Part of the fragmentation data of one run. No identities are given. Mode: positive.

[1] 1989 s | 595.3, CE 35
mz <- c(577.8, 310.3, 344.0, 577.1, 326.2, 238.2, 309.7, 361.9, 256.1, 237.5)
relInt <- c(100, 98, 75, 72, 70, 64, 61, 45, 38, 36)

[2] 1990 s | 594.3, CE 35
mz <- c(309.0, 576.6, 237.1, 254.9, 361.1, 447.6, 549.5, 343.0, 575.9, 446.9)
relInt <- c(100, 94, 54, 50, 34, 25, 22, 21, 17, 15)

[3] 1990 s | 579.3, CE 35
mz <- c(561.4, 534.4, 432.6, 542.9, 444.4, 532.3, 519.3, 490.9, 550.8, 533.2)
relInt <- c(100, 72, 41, 34, 32, 29, 28, 27, 26, 24)

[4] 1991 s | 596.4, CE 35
mz <- c(311.1, 310.2, 577.9, 362.0, 239.1, 238.0, 345.0, 256.1, 344.0, 326.2)
relInt <- c(100, 99, 88, 66, 62, 61, 59, 59, 53, 51)

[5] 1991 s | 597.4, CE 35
mz <- c(579.7, 312.1, 578.8, 327.9, 311.2, 240.1, 346.1, 345.0, 306.0, 258.1)
relInt <- c(100, 99, 92, 61, 50, 49, 33, 33, 32, 29)

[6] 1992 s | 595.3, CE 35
mz <- c(577.6, 309.9, 238.0, 255.9, 362.0, 344.2, 326.3, 328.0, 237.4, 576.3)
relInt <- c(100, 95, 51, 49, 31, 30, 25, 21, 15, 14)

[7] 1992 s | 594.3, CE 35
mz <- c(309.2, 576.8, 236.9, 325.2, 575.8, 343.0, 254.9, 361.0, 308.4, 549.3)
relInt <- c(100, 97, 85, 77, 75, 51, 42, 29, 15, 14)

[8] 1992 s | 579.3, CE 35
mz <- c(561.8, 534.5, 561.0, 490.0, 496.1, 518.3, 494.1, 563.7, 547.2, 199.5)
relInt <- c(100, 68, 66, 40, 33, 33, 33, 32, 28, 27)

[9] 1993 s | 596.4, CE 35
mz <- c(310.1, 577.9, 311.1, 238.1, 239.0, 255.9, 361.9, 578.8, 344.1, 327.2)
relInt <- c(100, 96, 86, 85, 59, 57, 55, 55, 54, 51)

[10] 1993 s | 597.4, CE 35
mz <- c(312.1, 579.9, 328.2, 240.1, 579.1, 258.0, 364.1, 291.3, 346.3, 305.8)
relInt <- c(100, 77, 77, 70, 66, 50, 47, 31, 28, 27)

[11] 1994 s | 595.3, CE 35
mz <- c(310.1, 577.9, 238.1, 326.1, 362.0, 577.3, 550.5, 343.8, 327.6, 576.6)
relInt <- c(100, 79, 65, 45, 45, 36, 33, 27, 25, 25)

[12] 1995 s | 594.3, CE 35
mz <- c(549.3, 576.4, 309.0, 343.0, 361.1, 255.0, 236.8, 448.1, 558.2, 325.2)
relInt <- c(100, 75, 56, 45, 42, 38, 35, 35, 30, 29)

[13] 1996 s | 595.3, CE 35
mz <- c(579.2, 312.2, 258.1, 346.1, 240.2, 327.9, 579.9, 239.5, 306.0, 472.1)
relInt <- c(100, 77, 49, 41, 39, 37, 34, 31, 20, 19)

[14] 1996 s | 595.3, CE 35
mz <- c(311.1, 578.7, 327.2, 345.0, 257.0, 329.0, 363.2, 362.5, 587.1, 239.1)
relInt <- c(100, 98, 49, 49, 44, 35, 30, 26, 26, 23)

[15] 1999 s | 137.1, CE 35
mz <- c(90.0, 95.0, 120.0, 118.9, 81.1, 91.0, 109.1)
relInt <- c(100, 7, 6, 4, 4, 4, 2)

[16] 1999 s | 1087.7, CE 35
mz <- c(996.8, 977.4, 802.6, 943.8, 761.5, 1071.0, 1043.9, 1004.8, 1026.1, 904.6)
relInt <- c(100, 58, 56, 52, 47, 37, 32, 29, 28, 26)

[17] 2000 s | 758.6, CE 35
mz <- c(599.4, 600.5, 713.6, 738.8, 714.7, 739.7, 711.8, 721.7, 502.7, 722.7)
relInt <- c(100, 86, 73, 72, 65, 62, 59, 54, 53, 51)

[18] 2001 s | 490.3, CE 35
mz <- c(257.0, 256.0, 434.3, 239.3, 290.1, 400.7, 312.8, 399.8, 255.2, 171.1)
relInt <- c(100, 22, 19, 17, 15, 12, 11, 6, 6, 6)

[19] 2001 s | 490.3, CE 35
mz <- c(256.0, 255.0, 238.2, 399.8, 399.1, 473.3, 311.3, 433.3, 289.1, 312.1)
relInt <- c(100, 24, 14, 13, 12, 8, 7, 7, 6, 5)

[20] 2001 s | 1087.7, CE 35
mz <- c(1071.4, 1013.9, 695.9, 1044.4, 517.1, 983.8, 987.6, 599.1, 922.6, 768.6)
relInt <- c(100, 98, 95, 94, 54, 49, 48, 33, 33, 31)

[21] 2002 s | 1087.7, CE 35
mz <- c(1012.5, 987.0, 842.5, 1043.8, 1025.7, 1036.6, 995.6, 954.6, 1045.6, 893.7)
relInt <- c(100, 98, 90, 74, 64, 63, 60, 48, 43, 39)

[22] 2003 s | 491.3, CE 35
mz <- c(256.0, 255.1, 254.3, 398.8, 310.7, 311.8, 238.2, 399.9, 237.1, 328.8)
relInt <- c(100, 94, 25, 17, 17, 16, 13, 13, 11, 9)

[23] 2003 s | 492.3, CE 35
mz <- c(257.1, 256.1, 290.1, 434.4, 400.8, 239.1, 312.8, 255.3, 171.2, 473.6)
relInt <- c(100, 43, 19, 18, 18, 17, 13, 11, 9, 7)

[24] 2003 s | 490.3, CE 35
mz <- c(255.1, 254.0, 237.1, 310.6, 399.0, 329.0, 427.2, 328.3, 365.3, 472.4)
relInt <- c(100, 22, 16, 15, 8, 7, 5, 5, 5, 4)

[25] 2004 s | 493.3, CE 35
mz <- c(258.0, 435.3, 256.9, 291.1, 240.2, 361.2, 171.2, 434.2, 290.2, 405.3)
relInt <- c(100, 90, 58, 56, 20, 17, 16, 12, 11, 10)

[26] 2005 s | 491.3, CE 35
mz <- c(255.1, 256.1, 398.8, 310.8, 254.1, 238.2, 237.0, 399.8, 311.8, 328.7)
relInt <- c(100, 94, 16, 16, 16, 13, 12, 12, 10, 8)

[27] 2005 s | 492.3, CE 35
mz <- c(257.1, 255.9, 239.2, 290.1, 434.1, 400.2, 313.0, 367.2, 401.0, 360.3)
relInt <- c(100, 49, 16, 16, 15, 9, 7, 6, 6, 6)

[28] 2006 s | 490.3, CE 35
mz <- c(255.0, 254.2, 328.5, 237.2, 427.1, 398.5, 472.5, 310.1, 310.9, 288.0)
relInt <- c(100, 24, 10, 10, 9, 9, 8, 8, 7, 5)

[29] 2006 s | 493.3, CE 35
mz <- c(435.2, 258.1, 291.0, 257.1, 361.3, 256.4, 171.2, 405.2, 240.2, 401.7)
relInt <- c(100, 93, 93, 77, 42, 19, 17, 16, 15, 14)

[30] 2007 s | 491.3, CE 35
mz <- c(255.0, 256.1, 310.9, 398.7, 238.2, 399.7, 254.0, 237.1, 311.7, 328.9)
relInt <- c(100, 93, 16, 15, 14, 14, 13, 11, 10, 7)

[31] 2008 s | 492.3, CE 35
mz <- c(257.0, 256.1, 312.4, 400.8, 434.3, 239.2, 290.2, 366.9, 255.4, 238.4)
relInt <- c(100, 32, 17, 17, 16, 14, 11, 7, 7, 6)

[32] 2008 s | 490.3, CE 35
mz <- c(255.0, 254.0, 237.2, 472.3, 310.9, 399.1, 328.5, 398.5, 288.2, 310.1)
relInt <- c(100, 17, 16, 9, 9, 7, 6, 6, 5, 4)

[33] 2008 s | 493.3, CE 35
mz <- c(258.1, 435.3, 291.2, 257.2, 361.3, 240.1, 171.2, 313.0, 401.7, 475.3)
relInt <- c(100, 78, 53, 43, 30, 18, 16, 16, 15, 13)

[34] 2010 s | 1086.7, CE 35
mz <- c(936.2, 935.2, 937.2, 610.6, 934.3, 611.5, 609.6, 447.6, 612.5, 938.3)
relInt <- c(100, 73, 55, 38, 35, 32, 25, 22, 22, 22)

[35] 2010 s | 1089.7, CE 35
mz <- c(957.5, 987.5, 1051.8, 937.9, 1013.7, 1014.8, 1027.6, 1026.9, 988.4, 615.5)
relInt <- c(100, 98, 87, 83, 79, 75, 62, 49, 46, 45)

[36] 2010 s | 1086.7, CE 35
mz <- c(719.4, 1010.5, 860.5, 956.4, 741.6, 760.9, 516.3, 694.6, 464.2, 483.1)
relInt <- c(100, 36, 34, 34, 33, 32, 32, 31, 30, 30)

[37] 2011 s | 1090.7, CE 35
mz <- c(1014.7, 987.0, 1004.9, 1013.1, 1043.6, 922.4, 938.5, 933.7, 1046.6, 436.5)
relInt <- c(100, 55, 34, 34, 29, 28, 26, 26, 26, 24)

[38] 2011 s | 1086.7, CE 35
mz <- c(1023.5, 1050.8, 743.8, 760.4, 782.5, 1047.9, 727.5, 778.4, 1000.5, 464.4)
relInt <- c(100, 46, 43, 42, 42, 40, 35, 35, 33, 29)

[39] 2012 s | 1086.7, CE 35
mz <- c(936.2, 935.2, 937.2, 610.5, 611.4, 934.4, 447.5, 609.5, 448.5, 612.5)
relInt <- c(100, 66, 52, 35, 30, 29, 27, 26, 23, 20)

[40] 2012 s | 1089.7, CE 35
mz <- c(1013.6, 760.9, 919.6, 661.4, 921.7, 987.9, 1012.6, 743.6, 1028.0, 958.1)
relInt <- c(100, 16, 15, 13, 13, 13, 12, 11, 10, 8)

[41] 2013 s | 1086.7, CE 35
mz <- c(1024.8, 875.0, 941.4, 1011.6, 1041.4, 820.1, 744.1, 335.4, 1009.8, 1010.8)
relInt <- c(100, 77, 48, 41, 32, 31, 30, 30, 30, 29)

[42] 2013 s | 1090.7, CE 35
mz <- c(1014.7, 1027.8, 840.9, 977.4, 938.4, 988.6, 1012.7, 930.4, 1054.4, 718.0)
relInt <- c(100, 94, 93, 93, 90, 76, 75, 72, 68, 62)

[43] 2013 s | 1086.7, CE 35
mz <- c(1023.7, 731.7, 940.5, 616.6, 716.9, 873.5, 984.7, 742.6, 778.6, 691.8)
relInt <- c(100, 57, 55, 55, 32, 31, 31, 31, 31, 28)

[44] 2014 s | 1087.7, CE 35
mz <- c(937.3, 936.3, 938.3, 611.4, 612.5, 935.2, 610.5, 447.6, 448.5, 751.2)
relInt <- c(100, 89, 43, 34, 31, 25, 24, 23, 22, 19)

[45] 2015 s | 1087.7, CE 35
mz <- c(921.8, 1012.5, 1013.6, 779.6, 990.2, 718.4, 1071.1, 938.0, 742.6, 737.3)
relInt <- c(100, 99, 76, 72, 65, 59, 56, 52, 48, 41)

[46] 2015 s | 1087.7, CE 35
mz <- c(1024.9, 1041.8, 768.8, 539.1, 921.1, 919.6, 984.0, 1010.4, 941.6, 762.7)
relInt <- c(100, 95, 91, 74, 67, 56, 50, 43, 39, 38)

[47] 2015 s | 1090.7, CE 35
mz <- c(1044.5, 1014.5, 1057.0, 448.5, 774.0, 1045.6, 1005.1, 526.5, 515.5, 937.8)
relInt <- c(100, 55, 25, 20, 16, 16, 15, 13, 12, 11)

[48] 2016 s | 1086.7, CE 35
mz <- c(1023.7, 891.9, 1040.4, 1033.3, 1023.0, 796.3, 795.5, 1044.7, 940.0, 749.9)
relInt <- c(100, 24, 23, 17, 17, 13, 12, 12, 12, 11)

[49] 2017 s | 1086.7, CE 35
mz <- c(936.2, 935.3, 937.2, 611.5, 610.5, 934.3, 448.5, 447.5, 938.5, 609.5)
relInt <- c(100, 74, 54, 34, 34, 31, 25, 23, 21, 21)

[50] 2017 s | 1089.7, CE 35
mz <- c(1043.6, 1013.6, 1026.5, 762.5, 753.9, 1027.2, 1014.3, 687.5, 987.6, 752.1)
relInt <- c(100, 22, 22, 20, 18, 17, 11, 10, 10, 9)

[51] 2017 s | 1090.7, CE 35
mz <- c(1044.7, 1027.7, 776.6, 1029.0, 1045.7, 1014.3, 987.3, 988.8, 1013.7, 589.4)
relInt <- c(100, 28, 23, 22, 17, 15, 15, 13, 13, 12)

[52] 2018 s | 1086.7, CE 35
mz <- c(1024.5, 1041.4, 628.1, 788.8, 936.3, 812.3, 676.5, 429.5, 450.5, 1061.5)
relInt <- c(100, 90, 18, 15, 13, 12, 11, 10, 9, 8)

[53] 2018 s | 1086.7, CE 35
mz <- c(1023.5, 1040.6, 742.5, 940.7, 523.1, 740.6, 737.4, 955.9, 763.7, 1068.7)
relInt <- c(100, 25, 12, 11, 9, 9, 8, 8, 8, 7)

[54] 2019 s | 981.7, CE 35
mz <- c(646.2, 831.2, 830.2, 628.4, 647.2, 645.1, 627.5, 629.4, 832.2, 814.2)
relInt <- c(100, 78, 78, 69, 65, 60, 50, 47, 43, 39)

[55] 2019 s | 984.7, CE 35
mz <- c(966.6, 837.4, 939.5, 593.5, 469.5, 817.8, 400.1, 706.6, 815.7, 728.9)
relInt <- c(100, 63, 35, 35, 34, 33, 29, 28, 28, 26)

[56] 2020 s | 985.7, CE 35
mz <- c(817.8, 826.7, 837.2, 967.3, 837.9, 741.6, 632.4, 865.8, 475.4, 337.3)
relInt <- c(100, 98, 95, 89, 87, 79, 78, 76, 75, 69)

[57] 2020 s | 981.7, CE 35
mz <- c(628.4, 761.4, 919.5, 776.0, 665.5, 848.8, 464.6, 904.1, 673.7, 952.7)
relInt <- c(100, 93, 89, 62, 61, 52, 41, 41, 37, 32)

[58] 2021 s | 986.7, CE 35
mz <- c(970.5, 807.2, 694.6, 708.7, 819.8, 968.2, 977.7, 954.7, 901.8, 940.8)
relInt <- c(100, 46, 44, 42, 36, 30, 30, 27, 26, 23)

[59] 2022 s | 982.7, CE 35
mz <- c(832.3, 831.3, 646.2, 647.1, 629.4, 628.4, 833.3, 648.1, 630.4, 816.2)
relInt <- c(100, 98, 76, 75, 67, 60, 58, 48, 48, 39)

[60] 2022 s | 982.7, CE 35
mz <- c(965.5, 907.8, 837.4, 907.2, 705.2, 431.0, 510.6, 627.2, 832.8, 761.7)
relInt <- c(100, 60, 54, 50, 45, 43, 36, 31, 26, 25)

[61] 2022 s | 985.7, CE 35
mz <- c(945.4, 756.0, 820.4, 515.3, 922.9, 674.5, 778.5, 882.4, 833.5, 927.2)
relInt <- c(100, 44, 44, 43, 35, 35, 34, 32, 32, 31)

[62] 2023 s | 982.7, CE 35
mz <- c(964.4, 949.7, 763.8, 635.0, 464.4, 814.2, 832.5, 813.5, 836.8, 816.4)
relInt <- c(100, 81, 66, 37, 35, 32, 32, 30, 30, 29)

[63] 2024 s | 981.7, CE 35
mz <- c(831.3, 830.3, 832.3, 628.4, 629.4, 645.2, 627.4, 646.2, 647.2, 466.3)
relInt <- c(100, 67, 66, 47, 47, 33, 33, 32, 30, 27)

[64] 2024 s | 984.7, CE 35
mz <- c(692.3, 967.9, 648.5, 630.8, 450.5, 835.6, 706.8, 794.4, 407.5, 899.9)
relInt <- c(100, 60, 49, 37, 36, 35, 33, 27, 26, 25)

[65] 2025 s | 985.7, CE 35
mz <- c(833.3, 690.5, 834.4, 907.0, 647.3, 514.3, 593.1, 941.6, 860.8, 630.9)
relInt <- c(100, 99, 90, 83, 82, 74, 62, 59, 55, 54)

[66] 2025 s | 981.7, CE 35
mz <- c(964.6, 627.1, 466.3, 830.7, 629.1, 835.3, 706.7, 831.7, 674.3, 808.3)
relInt <- c(100, 95, 93, 83, 78, 73, 60, 55, 47, 42)

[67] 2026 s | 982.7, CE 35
mz <- c(832.3, 831.3, 833.3, 629.4, 647.2, 628.5, 630.4, 830.3, 646.2, 466.4)
relInt <- c(100, 87, 55, 43, 40, 36, 33, 31, 29, 27)

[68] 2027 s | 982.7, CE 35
mz <- c(965.3, 523.1, 910.0, 835.3, 571.2, 947.4, 674.9, 675.6, 662.8, 832.6)
relInt <- c(100, 97, 84, 58, 54, 54, 53, 53, 53, 52)

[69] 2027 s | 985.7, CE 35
mz <- c(630.8, 631.6, 833.4, 648.9, 834.3, 909.3, 636.3, 629.3, 912.4, 468.2)
relInt <- c(100, 97, 88, 65, 62, 60, 59, 54, 50, 44)

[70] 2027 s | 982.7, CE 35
mz <- c(674.5, 673.4, 836.5, 906.1, 691.3, 909.7, 834.1, 909.0, 906.8, 716.6)
relInt <- c(100, 99, 61, 55, 52, 48, 42, 38, 34, 33)

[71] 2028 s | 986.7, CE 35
mz <- c(910.3, 833.6, 841.5, 909.3, 468.7, 967.6, 912.7, 968.4, 815.5, 751.8)
relInt <- c(100, 66, 39, 29, 28, 27, 27, 22, 21, 21)

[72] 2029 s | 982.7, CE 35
mz <- c(832.4, 831.5, 833.3, 629.4, 628.3, 647.2, 830.4, 630.4, 466.5, 646.2)
relInt <- c(100, 97, 63, 58, 44, 42, 38, 36, 27, 27)

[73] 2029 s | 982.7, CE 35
mz <- c(480.3, 910.0, 835.0, 399.4, 907.9, 693.1, 675.7, 525.2, 906.8, 692.4)
relInt <- c(100, 99, 93, 91, 66, 50, 47, 44, 40, 37)

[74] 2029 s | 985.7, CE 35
mz <- c(834.3, 833.4, 630.3, 909.9, 835.6, 648.2, 836.5, 631.3, 825.6, 733.7)
relInt <- c(100, 90, 81, 78, 76, 59, 57, 55, 46, 46)

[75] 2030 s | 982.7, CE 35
mz <- c(674.4, 833.5, 906.6, 908.8, 909.5, 673.4, 691.0, 834.4, 823.2, 505.3)
relInt <- c(100, 70, 67, 59, 48, 47, 40, 36, 26, 25)

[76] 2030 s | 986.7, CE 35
mz <- c(910.0, 631.5, 836.5, 630.4, 837.5, 911.0, 676.1, 835.3, 488.9, 913.7)
relInt <- c(100, 95, 94, 87, 65, 65, 53, 52, 48, 41)

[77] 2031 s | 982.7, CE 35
mz <- c(832.3, 831.3, 833.3, 629.4, 630.4, 647.2, 628.4, 646.3, 830.2, 648.1)
relInt <- c(100, 80, 67, 57, 44, 41, 33, 29, 26, 25)

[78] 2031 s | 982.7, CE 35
mz <- c(906.8, 907.9, 833.8, 965.3, 908.8, 674.4, 449.5, 337.3, 910.4, 678.3)
relInt <- c(100, 85, 83, 66, 56, 55, 54, 54, 45, 44)

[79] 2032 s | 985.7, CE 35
mz <- c(912.2, 833.5, 648.6, 837.5, 631.3, 909.4, 449.3, 692.7, 836.7, 635.9)
relInt <- c(100, 64, 47, 38, 36, 33, 32, 31, 29, 29)

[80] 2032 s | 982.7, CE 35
mz <- c(833.1, 674.5, 909.2, 906.3, 673.4, 835.9, 907.0, 964.3, 630.3, 831.3)
relInt <- c(100, 57, 49, 35, 34, 28, 28, 23, 21, 20)

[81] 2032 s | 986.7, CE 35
mz <- c(617.4, 925.4, 968.2, 903.7, 649.7, 648.1, 342.2, 506.4, 756.4, 645.6)
relInt <- c(100, 87, 51, 47, 45, 43, 43, 43, 35, 35)

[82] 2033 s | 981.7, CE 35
mz <- c(831.3, 832.3, 830.4, 628.4, 627.6, 629.4, 645.3, 646.2, 833.3, 647.1)
relInt <- c(100, 67, 64, 41, 34, 32, 27, 25, 24, 23)

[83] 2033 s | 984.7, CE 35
mz <- c(681.9, 907.8, 835.3, 631.1, 926.3, 815.2, 675.4, 830.1, 706.4, 694.6)
relInt <- c(100, 94, 87, 60, 56, 56, 55, 50, 49, 37)

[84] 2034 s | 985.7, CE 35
mz <- c(825.2, 834.4, 484.9, 836.7, 934.7, 968.9, 835.1, 515.2, 629.5, 471.4)
relInt <- c(100, 77, 75, 74, 68, 67, 63, 59, 57, 55)

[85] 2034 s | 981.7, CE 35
mz <- c(830.3, 674.5, 831.1, 906.5, 673.4, 511.0, 586.4, 964.5, 835.3, 733.0)
relInt <- c(100, 76, 68, 56, 49, 43, 37, 34, 34, 30)

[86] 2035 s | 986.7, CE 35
mz <- c(834.4, 818.6, 779.8, 503.6, 964.5, 812.4, 740.2, 705.6, 688.0, 817.8)
relInt <- c(100, 87, 86, 70, 68, 67, 66, 62, 61, 56)

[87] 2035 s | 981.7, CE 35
mz <- c(831.4, 830.5, 832.3, 628.5, 646.2, 629.4, 627.6, 833.3, 466.4, 645.1)
relInt <- c(100, 88, 73, 43, 41, 40, 40, 32, 29, 26)

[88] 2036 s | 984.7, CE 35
mz <- c(833.3, 629.5, 742.7, 666.1, 754.7, 649.6, 909.0, 939.4, 611.8, 832.3)
relInt <- c(100, 57, 50, 47, 46, 42, 37, 36, 36, 32)

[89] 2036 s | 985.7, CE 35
mz <- c(612.0, 833.2, 648.2, 909.3, 912.2, 817.9, 821.0, 622.6, 448.4, 630.6)
relInt <- c(100, 59, 52, 52, 46, 36, 30, 28, 25, 24)

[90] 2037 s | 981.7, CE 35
mz <- c(674.5, 630.5, 908.8, 654.2, 936.0, 788.9, 505.2, 914.2, 792.6, 464.0)
relInt <- c(100, 77, 77, 69, 68, 66, 65, 59, 54, 53)

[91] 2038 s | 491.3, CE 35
mz <- c(256.1, 384.0, 238.1, 325.0, 383.1, 366.1, 255.0, 237.0, 481.2, 323.9)
relInt <- c(100, 95, 82, 61, 43, 38, 38, 36, 32, 24)

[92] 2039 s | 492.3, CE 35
mz <- c(384.9, 257.1, 239.2, 256.2, 384.0, 367.1, 326.1, 481.2, 325.2, 349.2)
relInt <- c(100, 98, 93, 48, 42, 41, 33, 26, 25, 23)

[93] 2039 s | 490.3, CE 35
mz <- c(382.9, 255.1, 237.2, 323.6, 236.6, 348.3, 381.8, 324.2, 254.3, 365.2)
relInt <- c(100, 87, 52, 29, 28, 26, 22, 20, 20, 19)

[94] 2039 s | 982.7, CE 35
mz <- c(708.5, 938.3, 706.1, 650.9, 832.0, 514.6, 878.4, 658.0, 631.4, 899.1)
relInt <- c(100, 76, 64, 60, 51, 50, 47, 46, 46, 44)

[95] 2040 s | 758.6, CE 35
mz <- c(739.8, 599.4, 600.4, 738.7, 502.4, 712.5, 564.5, 610.2, 740.8, 711.7)
relInt <- c(100, 90, 60, 58, 53, 51, 38, 37, 35, 33)

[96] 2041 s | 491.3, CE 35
mz <- c(256.1, 383.7, 238.1, 325.0, 384.3, 366.0, 481.1, 237.5, 348.1, 254.9)
relInt <- c(100, 71, 68, 44, 38, 37, 35, 34, 25, 23)

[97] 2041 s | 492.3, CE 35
mz <- c(257.0, 384.9, 239.1, 349.1, 367.2, 326.0, 238.4, 325.3, 256.1, 384.3)
relInt <- c(100, 95, 67, 49, 44, 39, 31, 22, 22, 21)

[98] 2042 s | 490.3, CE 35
mz <- c(382.9, 255.2, 472.1, 237.1, 323.9, 348.2, 347.3, 364.8, 471.3, 409.3)
relInt <- c(100, 80, 64, 56, 42, 36, 32, 30, 24, 18)

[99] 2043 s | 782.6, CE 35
mz <- c(723.5, 722.4, 764.5, 652.4, 716.3, 659.6, 631.5, 599.1, 255.1, 658.4)
relInt <- c(100, 60, 34, 29, 27, 27, 16, 16, 13, 13)

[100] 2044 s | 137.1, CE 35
mz <- c(90.0, 95.0, 120.0, 119.0, 81.0, 109.1, 91.0)
relInt <- c(100, 7, 7, 4, 4, 4, 3)

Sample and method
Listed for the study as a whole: Medicago truncatula, blank sample
Acquired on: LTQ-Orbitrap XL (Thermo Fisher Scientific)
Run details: organism: Medicago truncatula; treatment: 13C-labeled; cultivar: Jemalong A17; tissue: shoot
Project: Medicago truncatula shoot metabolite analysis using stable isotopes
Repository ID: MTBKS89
